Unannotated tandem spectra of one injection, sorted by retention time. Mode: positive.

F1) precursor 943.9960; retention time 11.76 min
234.068 <10%>
259.941 <11%>
261.141 <7%>
377.957 <9%>
503.969 <9%>
734.504 <13%>
810.621 <12%>
842.028 <8%>
866.808 <11%>
944.002 <100%>

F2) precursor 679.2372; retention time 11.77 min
333.913 <11%>
337.065 <10%>
337.104 <92%>
338.114 <11%>
358.832 <9%>
365.137 <100%>
366.141 <28%>
449.014 <9%>
516.883 <8%>
589.630 <8%>

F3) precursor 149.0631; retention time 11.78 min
90.903 <1%>
95.051 <1%>
105.033 <23%>
124.040 <2%>
132.076 <1%>
134.095 <4%>
135.095 <2%>
149.059 <100%>

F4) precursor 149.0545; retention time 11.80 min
88.938 <10%>
105.034 <100%>
112.959 <9%>
120.083 <5%>
125.006 <7%>
131.931 <10%>
132.002 <5%>
134.092 <6%>
135.104 <17%>
144.979 <10%>

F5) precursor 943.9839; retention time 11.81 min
378.753 <43%>
417.098 <61%>
696.573 <47%>
708.751 <57%>
772.165 <63%>
799.001 <100%>
867.307 <43%>
883.942 <43%>
902.963 <49%>
934.795 <51%>

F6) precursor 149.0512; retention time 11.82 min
88.016 <14%>
89.941 <13%>
102.053 <9%>
105.035 <100%>
126.973 <21%>
134.100 <19%>
140.949 <16%>

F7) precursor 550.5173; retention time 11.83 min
113.964 <14%>
115.957 <23%>
133.968 <40%>
337.103 <88%>
470.986 <18%>
472.007 <15%>
526.995 <100%>
527.500 <39%>
527.937 <14%>
537.003 <35%>

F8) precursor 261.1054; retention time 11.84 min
105.034 <64%>
113.045 <62%>
168.921 <55%>
202.015 <67%>
220.948 <95%>
230.992 <64%>
241.070 <100%>
242.839 <79%>
243.023 <76%>
257.976 <79%>

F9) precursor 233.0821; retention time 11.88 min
105.033 <10%>
179.002 <3%>
193.928 <3%>
197.025 <6%>
209.061 <7%>
211.939 <3%>
213.982 <3%>
227.920 <4%>
227.957 <6%>
233.079 <100%>

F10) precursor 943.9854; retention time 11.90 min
354.905 <10%>
434.770 <9%>
458.959 <10%>
670.794 <10%>
777.610 <8%>
818.120 <13%>
888.597 <10%>
922.023 <9%>
922.061 <9%>
943.991 <100%>

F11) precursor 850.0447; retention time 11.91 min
106.034 <5%>
245.936 <5%>
391.936 <5%>
563.970 <5%>
675.974 <9%>
695.979 <5%>
731.422 <5%>
808.004 <100%>
808.999 <18%>
850.052 <41%>

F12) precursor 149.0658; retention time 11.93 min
92.010 <9%>
95.052 <6%>
105.032 <100%>
109.081 <6%>
132.001 <15%>
134.096 <6%>
135.104 <8%>
145.985 <8%>

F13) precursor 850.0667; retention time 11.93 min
233.076 <7%>
245.933 <7%>
344.929 <6%>
543.959 <9%>
655.974 <9%>
675.989 <22%>
807.998 <100%>
808.999 <33%>
809.056 <7%>
810.016 <6%>

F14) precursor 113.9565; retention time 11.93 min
88.048 <8%>
90.947 <100%>
97.064 <7%>
100.944 <22%>
108.959 <38%>
112.072 <7%>

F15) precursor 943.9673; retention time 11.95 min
157.061 <88%>
374.299 <100%>
587.988 <63%>
622.347 <69%>
670.272 <75%>
715.870 <75%>
872.775 <69%>
892.713 <97%>
893.756 <81%>
906.772 <66%>

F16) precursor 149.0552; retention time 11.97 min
95.049 <6%>
105.033 <100%>
126.971 <8%>
126.998 <6%>
127.079 <6%>
130.008 <8%>
131.084 <6%>
135.051 <8%>
135.104 <27%>
140.951 <11%>

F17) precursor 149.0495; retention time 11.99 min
95.048 <7%>
104.008 <6%>
105.033 <100%>
106.033 <5%>
108.991 <9%>
116.968 <7%>
134.091 <6%>
134.967 <6%>
135.102 <29%>

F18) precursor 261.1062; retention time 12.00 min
105.035 <100%>
140.992 <100%>
143.873 <100%>
148.966 <100%>
163.072 <74%>
167.028 <67%>
209.149 <85%>
238.925 <70%>

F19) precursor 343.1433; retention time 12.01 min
105.033 <30%>
125.095 <4%>
157.081 <5%>
163.075 <100%>
164.078 <11%>
165.030 <4%>
236.840 <4%>
253.182 <4%>
285.218 <4%>
294.781 <4%>

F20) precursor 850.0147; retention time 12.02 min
245.939 <10%>
288.001 <5%>
299.930 <5%>
411.939 <4%>
583.971 <5%>
655.965 <5%>
675.985 <17%>
807.872 <6%>
807.997 <100%>
809.010 <18%>

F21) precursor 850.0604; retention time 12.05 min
319.935 <6%>
411.944 <6%>
451.962 <6%>
523.960 <5%>
543.963 <7%>
564.626 <5%>
675.973 <6%>
807.900 <6%>
808.000 <100%>
808.998 <15%>

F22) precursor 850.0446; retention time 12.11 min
245.935 <6%>
299.928 <7%>
431.942 <5%>
498.559 <5%>
563.967 <6%>
675.992 <11%>
808.004 <100%>
809.001 <22%>
810.018 <6%>
850.048 <24%>

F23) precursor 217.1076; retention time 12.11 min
105.032 <50%>
124.971 <8%>
153.954 <8%>
162.138 <10%>
168.964 <7%>
190.968 <8%>
194.942 <10%>
197.014 <7%>
215.023 <18%>
217.105 <100%>

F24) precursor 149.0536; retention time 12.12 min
87.963 <6%>
105.034 <100%>
108.988 <13%>
121.026 <8%>
122.018 <6%>
122.093 <10%>
134.096 <21%>
135.104 <17%>
140.954 <7%>

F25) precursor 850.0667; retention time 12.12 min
191.010 <4%>
245.954 <4%>
254.971 <4%>
411.948 <5%>
543.950 <5%>
563.956 <5%>
675.984 <11%>
807.998 <100%>
809.009 <17%>
809.952 <4%>

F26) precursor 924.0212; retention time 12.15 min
247.933 <3%>
677.976 <7%>
789.989 <11%>
922.010 <100%>

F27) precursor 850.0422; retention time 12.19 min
385.954 <3%>
563.964 <5%>
564.967 <3%>
675.977 <10%>
807.815 <4%>
808.000 <100%>
809.002 <20%>
850.046 <30%>

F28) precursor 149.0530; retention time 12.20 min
77.039 <10%>
84.943 <14%>
95.047 <12%>
105.034 <100%>
106.039 <8%>
122.022 <8%>
122.107 <9%>
132.006 <11%>
135.104 <11%>
137.001 <20%>

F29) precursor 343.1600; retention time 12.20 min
105.033 <38%>
106.035 <8%>
141.129 <4%>
163.073 <100%>
164.078 <13%>
187.060 <5%>
197.011 <4%>
229.906 <4%>
274.844 <5%>
311.866 <5%>

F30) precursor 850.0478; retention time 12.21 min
245.936 <7%>
256.966 <9%>
319.940 <9%>
347.924 <4%>
359.941 <4%>
675.983 <13%>
721.522 <5%>
808.004 <100%>
809.013 <13%>
850.050 <22%>

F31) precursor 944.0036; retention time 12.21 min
149.061 <76%>
233.077 <71%>
358.842 <73%>
491.683 <79%>
528.104 <65%>
530.698 <65%>
632.857 <88%>
686.933 <79%>
776.664 <68%>
899.792 <100%>

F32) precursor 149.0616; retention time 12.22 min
105.005 <3%>
105.033 <15%>
123.966 <2%>
135.081 <2%>
149.060 <100%>

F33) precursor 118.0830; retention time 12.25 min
116.970 <11%>
117.961 <10%>
118.085 <100%>

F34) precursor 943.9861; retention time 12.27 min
405.950 <6%>
459.746 <7%>
503.163 <7%>
543.964 <7%>
664.891 <7%>
753.427 <9%>
764.638 <6%>
902.019 <7%>
925.045 <9%>
943.993 <100%>

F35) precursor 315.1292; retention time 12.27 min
105.033 <10%>
149.060 <100%>
150.061 <12%>

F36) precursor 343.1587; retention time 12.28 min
105.033 <16%>
136.006 <4%>
149.060 <4%>
163.075 <100%>
164.078 <13%>
165.011 <3%>
184.957 <5%>
187.984 <5%>
262.932 <4%>
341.181 <4%>

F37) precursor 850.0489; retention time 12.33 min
235.978 <6%>
245.938 <7%>
359.948 <11%>
451.947 <7%>
523.941 <7%>
543.959 <11%>
675.986 <13%>
807.998 <100%>
809.014 <14%>
850.051 <24%>

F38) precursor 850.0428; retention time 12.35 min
245.935 <6%>
359.950 <5%>
431.950 <4%>
451.962 <4%>
583.969 <4%>
675.988 <12%>
808.007 <100%>
809.004 <11%>
810.008 <4%>
850.048 <22%>

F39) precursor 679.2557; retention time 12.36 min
105.037 <7%>
221.075 <8%>
286.739 <8%>
290.941 <8%>
337.104 <100%>
338.104 <13%>
365.134 <83%>
366.133 <26%>
451.272 <9%>
637.551 <7%>

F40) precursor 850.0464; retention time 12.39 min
299.929 <6%>
319.934 <5%>
359.948 <7%>
431.923 <5%>
431.954 <8%>
675.985 <9%>
807.885 <5%>
807.999 <100%>
809.011 <14%>
850.050 <21%>

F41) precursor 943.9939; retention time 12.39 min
386.467 <7%>
419.852 <8%>
458.143 <7%>
703.375 <8%>
799.132 <7%>
799.253 <11%>
799.773 <9%>
840.516 <8%>
941.000 <8%>
943.990 <100%>

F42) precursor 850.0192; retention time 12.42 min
175.988 <5%>
245.937 <5%>
256.965 <5%>
290.920 <4%>
319.930 <5%>
494.870 <5%>
543.977 <5%>
675.979 <5%>
808.003 <100%>
809.011 <13%>

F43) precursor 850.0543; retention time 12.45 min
388.984 <5%>
391.942 <4%>
451.952 <6%>
675.983 <5%>
676.998 <4%>
695.988 <4%>
808.002 <100%>
809.008 <17%>
810.003 <4%>
850.047 <48%>

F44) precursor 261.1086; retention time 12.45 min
110.034 <8%>
113.964 <5%>
151.988 <5%>
175.014 <6%>
186.969 <8%>
189.093 <5%>
225.150 <12%>
230.168 <7%>
256.956 <6%>
261.106 <100%>

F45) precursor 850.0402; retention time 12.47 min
175.986 <5%>
319.931 <5%>
656.981 <6%>
675.983 <16%>
693.775 <6%>
693.985 <9%>
808.001 <100%>
808.999 <20%>
809.725 <6%>
850.053 <33%>

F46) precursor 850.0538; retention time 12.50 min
185.956 <5%>
248.913 <5%>
319.932 <8%>
431.952 <5%>
523.959 <4%>
658.888 <4%>
675.981 <6%>
808.000 <100%>
809.001 <16%>
850.048 <51%>

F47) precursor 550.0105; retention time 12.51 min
115.958 <11%>
233.080 <18%>
247.937 <10%>
337.105 <100%>
338.105 <21%>
453.510 <11%>
525.918 <12%>
526.490 <12%>
526.995 <41%>
536.993 <11%>

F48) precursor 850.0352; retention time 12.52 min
276.970 <8%>
328.961 <7%>
563.968 <19%>
655.977 <7%>
675.986 <16%>
746.299 <7%>
807.913 <9%>
808.002 <100%>
809.005 <23%>
850.042 <32%>

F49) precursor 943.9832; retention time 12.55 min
204.935 <8%>
337.101 <19%>
367.002 <15%>
423.186 <9%>
604.804 <8%>
758.798 <10%>
819.216 <10%>
902.018 <8%>
940.983 <13%>
943.992 <100%>

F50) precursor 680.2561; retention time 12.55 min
243.100 <6%>
294.367 <6%>
313.893 <6%>
337.108 <38%>
338.111 <9%>
365.136 <100%>
366.097 <8%>
366.140 <27%>
367.142 <6%>
490.401 <7%>

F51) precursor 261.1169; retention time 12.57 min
148.989 <62%>
170.997 <54%>
172.948 <59%>
197.033 <86%>
254.955 <62%>
257.961 <100%>

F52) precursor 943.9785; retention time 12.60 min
195.074 <7%>
387.055 <8%>
413.481 <7%>
471.349 <9%>
510.834 <7%>
521.445 <8%>
811.327 <10%>
816.183 <10%>
902.027 <7%>
943.991 <100%>

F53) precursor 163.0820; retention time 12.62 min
93.070 <10%>
105.033 <100%>
106.035 <8%>
114.966 <7%>
116.968 <9%>
132.966 <6%>
141.982 <12%>
151.071 <8%>

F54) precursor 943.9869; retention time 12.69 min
386.687 <11%>
407.978 <8%>
508.816 <9%>
560.909 <9%>
601.804 <8%>
642.721 <11%>
676.737 <10%>
921.994 <11%>
940.920 <8%>
943.995 <100%>

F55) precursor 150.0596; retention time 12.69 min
99.005 <7%>
105.033 <100%>
106.039 <17%>
127.013 <13%>
134.094 <15%>
135.105 <12%>
139.031 <15%>
140.954 <10%>
150.057 <53%>

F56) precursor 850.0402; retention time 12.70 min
233.078 <6%>
245.936 <8%>
248.918 <4%>
317.952 <5%>
411.934 <6%>
675.981 <13%>
694.002 <5%>
808.005 <100%>
808.999 <13%>
850.047 <32%>

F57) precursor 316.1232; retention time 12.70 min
105.033 <13%>
149.059 <100%>
150.062 <13%>

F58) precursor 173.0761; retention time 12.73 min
95.088 <6%>
112.036 <6%>
125.992 <9%>
126.936 <6%>
130.062 <11%>
131.927 <8%>
132.003 <8%>
143.995 <10%>
150.013 <30%>
173.079 <100%>

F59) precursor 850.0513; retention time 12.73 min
175.988 <8%>
245.934 <9%>
431.943 <7%>
543.957 <9%>
563.971 <9%>
655.983 <7%>
675.982 <15%>
808.000 <100%>
809.000 <16%>
850.051 <42%>

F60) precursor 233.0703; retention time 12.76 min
105.035 <26%>
119.053 <43%>
190.957 <28%>
197.104 <27%>
209.064 <83%>
211.936 <39%>
213.996 <30%>
215.031 <59%>
217.022 <38%>
218.073 <100%>

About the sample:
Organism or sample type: Homo sapiens
MS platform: maXis
This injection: material: feces
Dataset: Danone fermentation study
Tags: fecal, fermentation, fermented foods
Repository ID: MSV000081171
